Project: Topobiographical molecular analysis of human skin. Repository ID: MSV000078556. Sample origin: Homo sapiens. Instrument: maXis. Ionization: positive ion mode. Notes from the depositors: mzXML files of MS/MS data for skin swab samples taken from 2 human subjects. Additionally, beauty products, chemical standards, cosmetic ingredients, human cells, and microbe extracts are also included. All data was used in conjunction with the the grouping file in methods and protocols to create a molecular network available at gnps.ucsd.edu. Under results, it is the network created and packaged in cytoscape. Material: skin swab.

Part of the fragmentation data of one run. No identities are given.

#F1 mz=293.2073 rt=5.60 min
strong (>30%): 151.112 293.211
medium (5-30%): 152.116 177.126 247.205 257.191 258.198 275.201 276.200 291.194
weak (<5%): 91.053 131.085 139.109 193.120 223.129 229.197 251.161 277.210

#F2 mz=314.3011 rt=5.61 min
strong (>30%): 149.059
medium (5-30%): 105.034 141.127 296.293 297.298
weak (<5%): 91.053 106.037 119.089 150.064 155.112 191.106 193.123 215.170 219.216 278.284 279.238 295.225 296.229

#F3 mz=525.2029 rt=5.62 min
strong (>30%): 525.207
weak (<5%): 107.086 134.074 163.078 205.158 227.126 239.167 261.111 291.193 295.185 305.098 469.324 471.341 489.352 509.383 520.729 523.288 523.325

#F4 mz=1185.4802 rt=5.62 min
strong (>30%): 1185.491
medium (5-30%): 383.236 503.277 645.303 705.321 765.343 825.360 885.385 945.411 946.420 1005.434 1006.429 1007.434 1065.452 1066.449 1125.476 1126.477 1181.536

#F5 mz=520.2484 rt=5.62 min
strong (>30%): 105.032 163.074
medium (5-30%): 104.107 107.089 113.056 117.090 118.092 124.998 184.076 221.112 221.154 233.157 323.149 369.134 371.210 454.747 502.329 517.308

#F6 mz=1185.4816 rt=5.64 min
strong (>30%): 1185.490
medium (5-30%): 131.085 179.082 503.279 520.334 705.322 825.359 826.374 885.389 945.403 1005.436 1006.444 1065.444 1066.448 1125.474 1126.478 1181.547 1183.485

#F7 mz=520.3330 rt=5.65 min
strong (>30%): 520.339
medium (5-30%): 104.106 105.034 117.091 125.000 163.075 164.077 184.073 502.328
weak (<5%): 127.075 185.075 207.064 221.118 267.151 337.274 503.326 517.284 518.313

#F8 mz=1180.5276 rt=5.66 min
strong (>30%): 155.084 196.122 219.113 342.187 383.235 503.278 825.360 885.396 945.409 1005.434 1065.456 1180.541
medium (5-30%): 147.082 179.087 218.103 341.224 479.283 563.293

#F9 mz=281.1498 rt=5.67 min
strong (>30%): 107.049 133.063 211.075 225.089 281.152
medium (5-30%): 117.070 123.114 128.058 135.045 147.080 149.136 163.075 187.112 197.056 199.076 212.076 239.106 263.237

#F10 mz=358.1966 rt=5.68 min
strong (>30%): 105.033 163.074 281.153
medium (5-30%): 91.055 109.100 133.063 149.058 164.075 172.127 177.087 187.112 198.058 199.071 211.074 238.122 282.159 300.128 340.310

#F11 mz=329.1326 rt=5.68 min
strong (>30%): 105.033 149.059 163.075
medium (5-30%): 95.087 111.119 119.049 155.107 164.080 291.192 293.213 295.226
weak (<5%): 111.080 150.072 187.035 228.040 255.247 271.205 311.139

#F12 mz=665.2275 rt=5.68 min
strong (>30%): 337.103 351.120
medium (5-30%): 136.119 139.076 143.116 299.188 337.203 338.105 351.219 352.124 365.135 371.179 385.151 488.365 595.460 661.380 663.344 663.490

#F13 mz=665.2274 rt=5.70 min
strong (>30%): 337.104 351.120
medium (5-30%): 338.110 352.123 353.072 663.341
weak (<5%): 107.085 133.102 149.060 223.098 233.051 331.209 335.183 339.103 368.209 475.313 526.539 663.427

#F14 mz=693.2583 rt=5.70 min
strong (>30%): 351.119 365.135 366.139
medium (5-30%): 191.103 227.121 339.207 352.121 691.433
weak (<5%): 119.085 130.080 251.163 268.117 367.243 657.453 675.416 677.420 690.478 691.340

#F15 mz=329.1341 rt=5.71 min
strong (>30%): 105.033 149.059 163.075
medium (5-30%): 119.048 133.101 150.066 293.211
weak (<5%): 95.087 121.032 126.106 164.082 186.158 187.147 193.170 210.186 249.229 282.291 294.223

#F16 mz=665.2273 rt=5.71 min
strong (>30%): 337.104 351.119
medium (5-30%): 119.086 171.116 204.111 209.081 257.160 299.162 338.105 339.103 352.122 353.074 439.284 532.789 613.314 647.080 662.418 663.435

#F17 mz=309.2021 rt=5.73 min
strong (>30%): 193.122
medium (5-30%): 123.045 194.127 291.192 292.200
weak (<5%): 131.084 151.074 153.125 158.100 165.090 179.105 247.204 249.147 265.210 267.089 275.203 289.207

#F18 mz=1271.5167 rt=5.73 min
strong (>30%): 1271.532
medium (5-30%): 205.099 355.198 409.253 469.274 529.292 911.400 912.401 1031.448 1032.459 1091.466 1092.471 1151.485 1152.493 1211.507 1212.514 1213.494 1268.584

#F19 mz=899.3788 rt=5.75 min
strong (>30%): 899.388
medium (5-30%): 105.068 121.099 129.071 131.086 169.099 181.099 206.105 207.116 237.160 277.197 337.217 397.230 405.723 599.282 601.290 707.381 818.368

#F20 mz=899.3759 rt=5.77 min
strong (>30%): 899.389
medium (5-30%): 105.073 143.086 151.073 153.071 171.116 227.123 337.217 438.334 539.250 583.236 818.385 864.505 896.419 896.464 896.506 897.371 897.540

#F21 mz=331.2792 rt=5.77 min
strong (>30%): 149.060
medium (5-30%): 105.033 150.062 151.064 295.187
weak (<5%): 107.048 113.094 139.146 165.062 165.090 197.080 201.117 211.083 239.093 263.155 291.145 300.721 329.176

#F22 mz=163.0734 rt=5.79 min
strong (>30%): 105.033 163.075
medium (5-30%): 106.037 123.044
weak (<5%): 105.993 140.053 150.977

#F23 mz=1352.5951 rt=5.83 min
strong (>30%): 271.145 1237.526 1297.541 1352.603
medium (5-30%): 157.099 197.136 219.109 357.210 381.222 453.271 496.334 675.358 877.404 1117.504 1177.505 1178.516 1238.531 1298.548

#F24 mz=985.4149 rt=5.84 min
strong (>30%): 985.422
medium (5-30%): 131.085 143.084 169.103 179.090 185.139 247.146 248.165 313.268 363.234 423.244 505.255 565.275 671.455 746.343 865.398 905.423 981.483

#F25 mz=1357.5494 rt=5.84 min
strong (>30%): 1357.568
medium (5-30%): 492.249 735.358 937.412 997.444 1058.469 1117.480 1118.480 1177.503 1178.513 1237.526 1238.524 1239.529 1297.539 1298.551 1299.544 1353.607 1355.611

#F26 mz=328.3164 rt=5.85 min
strong (>30%): 310.310 311.314
medium (5-30%): 149.060 280.297 285.280
weak (<5%): 135.115 137.130 141.170 157.017 161.069 161.132 192.089 231.055 307.680 308.255 310.900 312.309 313.317

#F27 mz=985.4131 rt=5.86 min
strong (>30%): 985.422
medium (5-30%): 117.065 129.069 131.084 145.103 157.101 206.106 227.099 259.163 303.207 363.224 627.307 671.451 685.321 745.339 904.422 905.436 982.477

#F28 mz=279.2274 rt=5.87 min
strong (>30%): 95.085 109.101 123.117 223.166 279.231
medium (5-30%): 107.083 111.078 124.120 127.074 135.118 137.132 149.133 151.147 163.109 173.129 195.139 209.153 243.210

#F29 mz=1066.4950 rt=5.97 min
strong (>30%): 831.382 989.464 1066.510
medium (5-30%): 117.072 119.086 129.067 132.092 135.082 143.082 148.122 155.085 191.085 221.128 245.134 259.154 263.161 355.144 991.470

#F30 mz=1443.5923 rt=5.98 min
strong (>30%): 1383.586 1384.581 1443.602
medium (5-30%): 182.114 217.163 220.121 732.431 1143.494 1264.537 1323.569 1324.569 1325.582 1385.585 1386.600 1438.601 1438.649 1439.640 1440.645

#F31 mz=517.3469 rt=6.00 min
strong (>30%): 508.837 517.352
medium (5-30%): 149.095 184.070 233.189 299.259 346.244 455.254 463.348 465.283 499.321 509.348 509.848 511.318 511.820 514.363 515.299 515.367

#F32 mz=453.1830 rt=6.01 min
strong (>30%): 453.186
medium (5-30%): 106.073 118.076 121.064 149.061 165.089 188.104 199.120 224.156 244.108 277.216 282.184 295.073 416.263 445.267 445.821 451.312
weak (<5%): 157.092

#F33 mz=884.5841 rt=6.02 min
strong (>30%): 884.589
medium (5-30%): 105.070 107.086 119.089 175.110 181.102 187.098 227.123 233.185 264.157 291.148 317.228 341.176 539.306 695.817 768.428 881.481 881.523

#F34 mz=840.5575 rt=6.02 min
strong (>30%): 840.567
medium (5-30%): 95.089 105.039 121.064 158.032 233.188 243.031 295.199 309.181 413.914 495.347 495.806 516.772 543.966 553.303 823.537 824.552 825.538

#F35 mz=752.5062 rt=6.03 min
strong (>30%): 752.514
medium (5-30%): 105.032 119.087 133.102 233.190 235.125 265.142 277.210 300.166 331.221 397.226 409.706 433.250 453.254 542.720 721.410 735.478 737.471

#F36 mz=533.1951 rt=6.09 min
strong (>30%): 362.128
medium (5-30%): 105.033 163.075 363.129 381.101 399.111 503.137
weak (<5%): 400.114 504.140 521.149

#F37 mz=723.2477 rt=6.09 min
strong (>30%): 381.109
medium (5-30%): 379.154 382.112 383.109
weak (<5%): 115.075 163.075 184.073 227.123 279.180 365.137 380.160 384.115

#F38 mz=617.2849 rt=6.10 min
strong (>30%): 438.361 617.293
medium (5-30%): 120.076 138.090 163.076 189.110 207.139 267.180 371.112 371.246 427.277 431.324 443.226 449.217 598.369 599.363 600.404 615.412

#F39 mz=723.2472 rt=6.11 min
strong (>30%): 381.109
medium (5-30%): 382.112 383.108

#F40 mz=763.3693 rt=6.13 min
strong (>30%): 421.231
medium (5-30%): 105.032 146.983 163.074 221.054 365.133 366.141 422.235 423.234
weak (<5%): 293.214 321.140 377.124 395.260 419.223 422.292 711.438 743.422 747.422

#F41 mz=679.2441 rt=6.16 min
strong (>30%): 337.104 365.136
medium (5-30%): 338.107 366.138 367.140
weak (<5%): 105.032 171.115 243.101 319.195 335.210 337.205 443.084 641.448 676.381 677.425

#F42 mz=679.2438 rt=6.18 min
strong (>30%): 337.104 365.135
medium (5-30%): 338.106 366.138
weak (<5%): 319.189 339.107 367.140 677.353 677.386 677.422

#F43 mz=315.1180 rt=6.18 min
strong (>30%): 105.033 149.059
medium (5-30%): 106.037 150.063 263.239 264.236 295.226
weak (<5%): 107.089 111.116 127.111 153.169 155.198 165.172 184.105 207.179 219.210 259.214 279.231

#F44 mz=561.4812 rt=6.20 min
strong (>30%): 561.487
medium (5-30%): 91.053 105.071 109.101 131.086 147.116 173.093 269.182 523.366 543.471 544.474 559.361
weak (<5%): 93.067 145.102 245.140 381.205 390.310 429.245

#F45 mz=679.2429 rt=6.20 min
strong (>30%): 337.103 365.135 366.140
medium (5-30%): 338.107 367.140
weak (<5%): 105.070 319.192 335.183 339.110 425.337 645.438 676.279 676.365 677.432

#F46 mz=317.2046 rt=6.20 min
strong (>30%): 105.033 149.059 150.063 245.226 317.208
medium (5-30%): 97.104 106.041 126.137 141.124 149.127 155.107 191.164 233.041 246.232 263.236 264.241 281.142 300.286

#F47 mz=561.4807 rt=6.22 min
strong (>30%): 561.485
medium (5-30%): 164.116 174.133 217.143 221.148 227.125 231.170 261.083 261.112 284.172 377.213 413.699 509.355 510.001 540.342 543.480 559.321 559.365

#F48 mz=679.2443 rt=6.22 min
strong (>30%): 337.102 365.135 366.138
medium (5-30%): 338.105 367.137
weak (<5%): 122.087 151.111 273.186 337.197 339.107 379.251 676.427 677.421

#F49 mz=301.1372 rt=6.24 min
strong (>30%): 301.140
medium (5-30%): 149.131 163.147 165.132 170.052 183.065 219.216 220.218 225.187 239.132 245.080 257.246 279.692 285.292 293.242 297.064 299.140
weak (<5%): 147.114

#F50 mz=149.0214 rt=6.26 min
strong (>30%): 149.023
medium (5-30%): 105.034 121.030
weak (<5%): 93.070 106.040 118.024 147.118

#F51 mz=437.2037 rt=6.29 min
strong (>30%): 437.208
medium (5-30%): 195.014 204.017 235.060 241.005 251.075 253.076 271.086 279.056 297.064 298.070 307.137 315.074 316.141 335.115 353.130 409.186 420.337

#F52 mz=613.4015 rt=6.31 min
strong (>30%): 337.103 595.398
medium (5-30%): 127.110 169.164 175.161 223.129 227.120 301.142 319.223 325.213 335.180 338.109 339.105 425.306 426.311 519.324 577.383 596.402

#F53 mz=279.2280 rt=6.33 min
strong (>30%): 149.023
medium (5-30%): 109.100 121.027 150.027 169.122 279.229
weak (<5%): 91.049 124.116 127.112 147.116 153.120 165.126 205.088 225.146 239.080 243.208 244.207 261.224

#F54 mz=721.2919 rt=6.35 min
strong (>30%): 365.135 379.150
medium (5-30%): 105.031 125.092 163.075 184.073 227.129 276.053 291.204 336.094 366.140 379.200 380.156 381.153 561.385 705.418 705.479 719.427

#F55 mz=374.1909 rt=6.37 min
strong (>30%): 105.032 163.074 177.090
medium (5-30%): 91.053 119.048 149.059 164.078 178.092 223.205 260.069 324.084 368.197 371.719
weak (<5%): 106.035 121.052 165.085 233.190 326.268

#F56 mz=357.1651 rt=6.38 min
strong (>30%): 105.033 163.075 177.089
medium (5-30%): 119.049 183.140 279.228 297.234 338.340 355.278
weak (<5%): 123.044 178.094 183.103 184.140 255.174 265.140 289.062 319.225 343.248

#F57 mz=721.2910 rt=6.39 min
strong (>30%): 365.133 379.151
medium (5-30%): 196.113 225.104 350.206 366.137 380.156 425.257 685.445 705.394 705.474 706.475 717.444 719.427
weak (<5%): 163.073 341.169 686.466 696.803

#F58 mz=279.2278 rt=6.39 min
strong (>30%): 149.023 279.230
medium (5-30%): 91.051 107.085 119.083 121.028 147.118 149.131 150.026 153.125 154.091 173.132 205.081 208.084 223.094 243.207 261.221 262.221

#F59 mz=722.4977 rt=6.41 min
strong (>30%): 365.136 379.150 722.501
medium (5-30%): 135.079 137.139 165.096 184.072 185.087 247.207 335.265 366.139 380.152 381.161 463.255 499.593 705.482 706.481 720.434

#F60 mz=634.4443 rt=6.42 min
strong (>30%): 617.426 634.450
medium (5-30%): 133.084 177.114 221.139 259.121 301.121 335.259 337.104 366.125 401.688 437.302 452.373 491.282 597.395 618.434 631.374 632.404

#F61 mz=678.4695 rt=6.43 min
strong (>30%): 337.103 365.134 678.472
medium (5-30%): 109.060 123.083 173.131 338.108 366.137 379.148 406.717 661.454
weak (<5%): 177.117 209.109 361.238 380.163 659.409 675.394 676.380

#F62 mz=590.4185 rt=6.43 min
strong (>30%): 573.398 590.427
medium (5-30%): 95.084 121.068 161.101 171.142 177.115 221.136 255.155 335.247 379.147 443.264 447.251 529.371 574.400 575.422 587.433 588.400

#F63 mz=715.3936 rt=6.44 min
strong (>30%): 455.372 456.375
medium (5-30%): 95.088 105.030 125.096 132.090 133.081 177.087 184.071 193.118 225.110 227.124 357.172 375.249 413.218 457.391 663.460 712.985

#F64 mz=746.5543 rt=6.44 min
strong (>30%): 746.562
medium (5-30%): 105.071 107.085 195.104 221.145 223.157 227.119 249.188 265.179 279.202 373.220 447.216 672.314 705.447 729.526 730.524 743.434 744.547

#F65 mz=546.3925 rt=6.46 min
strong (>30%): 529.370 546.400
medium (5-30%): 105.068 117.069 121.063 131.086 133.087 151.112 177.111 221.138 291.228 337.101 403.230 451.319 493.350 509.359 511.339 530.374

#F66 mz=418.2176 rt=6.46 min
strong (>30%): 163.075
medium (5-30%): 105.033 164.079
weak (<5%): 105.088 106.033 123.115 133.084 141.116 155.077 165.086 167.106 221.118 228.989 260.136 271.158 293.143 329.187 415.355

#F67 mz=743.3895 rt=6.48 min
strong (>30%): 483.367
medium (5-30%): 484.370 485.371
weak (<5%): 98.984 125.097 171.099 313.277 487.174 729.541

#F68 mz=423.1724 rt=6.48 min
strong (>30%): 423.178
medium (5-30%): 97.033 106.036 107.084 108.043 116.033 127.149 145.095 147.077 164.995 173.973 188.100 250.118 253.145 263.231 264.199 420.281 421.287

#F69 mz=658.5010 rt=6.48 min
strong (>30%): 365.134 656.492 658.510
medium (5-30%): 105.035 163.072 187.139 265.166 323.221 341.294 413.299 435.317 453.335 454.341 459.272 473.355 641.479 642.488 643.509

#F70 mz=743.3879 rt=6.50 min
strong (>30%): 483.366
medium (5-30%): 484.371
weak (<5%): 107.087 125.096 135.080 227.127 313.273 485.373 487.163 726.398 729.533

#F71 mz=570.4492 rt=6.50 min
strong (>30%): 553.428 554.429 570.455
medium (5-30%): 133.086 177.110 199.119 211.135 212.156 245.134 284.183 335.271 353.230 371.230 372.229 391.195 552.419 555.437 568.440

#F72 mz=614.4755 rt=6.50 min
strong (>30%): 597.454 614.484
medium (5-30%): 133.086 199.123 221.139 253.149 276.172 337.101 353.211 415.245 425.312 582.359 595.353 595.390 595.437 598.462 605.354 612.470

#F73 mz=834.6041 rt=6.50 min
strong (>30%): 834.614
medium (5-30%): 135.114 177.126 265.169 275.199 817.594 818.593 832.601
weak (<5%): 99.043 116.067 133.084 157.091 179.087 234.190 267.053 315.315 453.328 593.826

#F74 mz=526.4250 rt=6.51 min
strong (>30%): 327.200 507.374 509.403 510.406 526.431
medium (5-30%): 125.099 133.083 177.115 227.130 239.146 245.135 263.236 265.162 315.294 337.270 508.383 509.345 524.409
